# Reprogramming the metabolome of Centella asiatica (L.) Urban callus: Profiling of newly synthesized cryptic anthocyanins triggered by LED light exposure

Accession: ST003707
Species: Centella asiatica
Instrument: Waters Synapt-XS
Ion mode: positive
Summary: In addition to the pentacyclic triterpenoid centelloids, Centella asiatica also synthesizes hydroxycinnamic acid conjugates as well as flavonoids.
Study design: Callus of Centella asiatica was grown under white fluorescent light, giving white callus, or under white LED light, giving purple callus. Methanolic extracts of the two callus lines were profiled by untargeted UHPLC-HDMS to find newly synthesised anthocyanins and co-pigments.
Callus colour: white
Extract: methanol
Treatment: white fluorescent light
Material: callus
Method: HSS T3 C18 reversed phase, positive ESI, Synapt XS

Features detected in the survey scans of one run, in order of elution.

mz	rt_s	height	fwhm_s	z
157.109	125	4.0e2	1	-
458.244	125	2.5e2	2	-
322.112	125	2.7e2	2	-
231.151	125	2.5e2	2	-
302.149	125	3.0e2	2	-
476.249	125	3.0e2	2	-
253.138	125	2.6e2	2	-
509.235	126	3.0e2	2	-
190.101	126	6.6e2	3	-
504.240	126	4.9e2	3	-
479.171	126	3.5e2	3	-
396.153	126	3.3e2	2	-
509.254	126	2.4e2	2	-
490.230	126	6.3e2	2	1
131.058	126	4.0e2	2	-
623.290	126	4.5e2	3	-
383.173	126	3.9e2	2	-
281.170	126	3.5e2	3	-
526.282	126	3.5e2	2	-
746.306	127	5.8e2	2	-
627.197	127	4.6e2	2	-
526.270	127	3.4e2	2	1
308.195	127	5.5e2	2	1
409.249	127	4.8e2	1	-
561.212	127	4.2e2	2	-
260.180	127	3.7e2	2	-
302.194	127	2.9e2	2	-
483.245	127	2.8e2	2	-
221.108	127	5.0e2	3	-
521.268	127	4.9e2	2	-
267.097	127	4.0e2	1	-
283.071	127	3.4e2	1	-
218.157	127	2.8e2	1	-
325.180	127	2.6e2	2	-
372.159	127	2.5e2	2	-
562.255	127	2.4e2	1	-
380.150	127	2.4e2	1	-
167.126	127	2.3e2	2	-
303.190	127	6.7e2	2	-
606.270	127	4.5e2	3	-
267.111	127	3.7e2	1	-
233.165	127	3.2e2	5	-
276.175	127	2.8e2	2	-
512.216	127	2.5e2	2	-
254.186	128	3.0e2	2	-
330.140	128	2.3e2	2	-
328.166	128	4.0e2	2	-
228.068	128	4.1e2	1	-
426.232	128	4.5e2	1	-
360.165	128	2.6e2	1	-
347.133	128	3.6e2	2	-
319.113	129	4.6e2	6	-
233.073	129	3.0e2	5	-
460.275	129	2.8e2	3	-
461.668	129	2.5e2	1	-
127.047	129	4.2e2	5	-
491.189	129	3.4e2	4	-
908.312	129	2.6e2	5	-
250.083	130	6.2e2	5	1
426.229	130	6.1e2	5	-
268.148	130	4.7e2	2	-
340.183	130	3.2e2	2	-
360.176	130	3.0e2	12	-
642.167	130	2.8e2	2	-
321.084	130	2.6e2	2	-
145.059	130	2.4e2	6	-
358.230	130	2.4e2	2	-
273.080	130	6.5e2	3	-
907.342	130	4.5e2	2	1
266.106	130	4.4e2	6	1
936.277	130	4.3e2	5	1
265.078	130	3.7e2	5	-
526.185	130	3.6e2	2	-
175.133	130	2.9e2	10	-
470.146	130	2.4e2	3	-
315.096	130	2.3e2	3	-
475.216	130	8.2e2	5	1
559.196	130	6.9e2	5	-
608.718	130	4.8e2	5	1
560.217	130	4.3e2	3	-
321.087	130	3.7e2	3	-
608.209	130	7.6e2	3	-
927.284	130	6.5e2	4	-
907.314	130	6.3e2	5	-
291.121	130	3.4e2	2	-
425.101	130	3.1e2	4	-
189.055	130	2.8e2	3	-
476.208	130	2.8e2	2	-
927.261	130	4.8e2	5	-
606.275	130	4.4e2	1	-
545.226	130	2.4e2	2	-
608.220	131	7.8e2	5	-
259.102	131	3.9e2	2	-
159.041	131	3.1e2	5	-
340.187	131	3.0e2	2	-
291.116	131	2.8e2	2	-
268.150	131	3.9e2	4	-
491.198	131	2.7e2	2	-
927.323	132	2.8e2	2	-
936.256	132	2.4e2	3	1
393.111	132	2.4e2	3	-
642.157	132	2.9e2	3	-
191.119	132	2.5e2	9	-
314.099	132	3.2e2	5	-
560.198	132	2.7e2	2	-
208.071	132	2.4e2	5	-
259.099	133	3.0e2	1	-
399.109	133	2.7e2	5	-
170.112	133	2.5e2	3	-
208.068	134	3.6e2	2	-
365.129	134	2.6e2	5	-
389.072	135	3.0e2	4	-
208.070	135	2.7e2	2	-
461.154	136	2.7e2	2	-
504.241	136	2.8e2	7	-
266.140	136	2.5e2	6	-
462.216	136	3.4e2	2	1
354.311	136	2.7e2	7	-
260.179	137	3.2e2	4	-
252.090	137	3.2e2	8	-
611.218	137	6.6e2	2	-
215.119	137	3.8e2	7	-
224.143	137	2.4e2	6	-
521.227	138	3.7e2	2	-
170.115	138	2.7e2	5	-
361.138	138	3.3e2	3	-
361.181	140	2.6e2	2	-
290.105	140	3.0e2	2	-
175.133	140	2.5e2	5	-
357.239	141	4.7e2	3	-
181.111	142	4.2e2	3	-
415.147	142	3.1e2	6	-
224.146	142	2.6e2	2	-
389.070	143	3.3e2	4	-
319.112	144	3.3e2	3	-
347.130	144	2.6e2	3	-
254.181	144	2.5e2	12	-
384.134	144	2.4e2	1	-
280.118	144	2.9e2	7	-
389.077	145	2.5e2	2	-
340.191	145	2.7e2	2	-
357.105	146	3.5e2	1	-
443.117	146	2.5e2	2	-
936.271	146	3.4e2	3	-
559.188	146	3.0e2	2	-
426.228	146	2.9e2	5	-
357.234	146	2.4e2	2	-
268.152	147	2.7e2	2	-
357.180	147	2.4e2	5	-
384.160	147	2.3e2	2	1
384.143	147	2.6e2	3	1
612.239	147	2.4e2	3	-
655.254	147	2.5e2	5	-
335.084	148	4.5e2	9	-
319.115	148	4.0e2	6	-
224.147	148	3.0e2	2	-
525.190	148	4.9e2	2	-
259.099	148	3.8e2	4	-
321.137	148	3.4e2	3	-
606.269	148	2.7e2	3	-
266.105	148	3.2e2	12	-
589.247	148	3.0e2	2	-
522.242	148	5.2e2	3	-
304.169	148	3.2e2	2	-
470.147	149	2.6e2	12	-
265.079	149	2.5e2	8	-
453.167	149	2.4e2	3	-
443.116	149	8.0e2	8	1
559.196	149	4.7e2	4	-
357.184	149	3.1e2	4	-
314.100	149	3.0e2	5	-
389.071	149	2.8e2	3	1
587.247	149	2.4e2	3	-
273.079	149	3.6e2	10	-
907.346	149	3.4e2	5	-
229.124	149	2.8e2	5	-
169.111	150	2.7e2	2	-
545.224	150	2.4e2	6	-
361.139	150	6.4e2	2	1
907.330	150	4.3e2	2	-
608.715	150	3.1e2	3	-
588.277	150	4.2e2	5	-
642.172	150	2.6e2	3	-
606.269	151	2.4e2	3	1
608.217	151	5.7e2	9	-
526.192	151	2.4e2	3	-
936.281	151	4.0e2	6	-
259.101	151	3.0e2	5	-
544.220	151	8.8e2	10	-
339.095	151	6.5e2	7	-
927.278	151	5.1e2	5	-
314.100	151	4.0e2	3	-
208.070	151	3.5e2	12	-
340.185	151	2.9e2	6	-
937.271	151	2.3e2	7	-
525.184	152	8.0e2	7	-
907.317	152	4.9e2	12	1
384.176	152	2.8e2	4	-
491.196	152	2.6e2	5	-
268.148	152	4.2e2	6	-
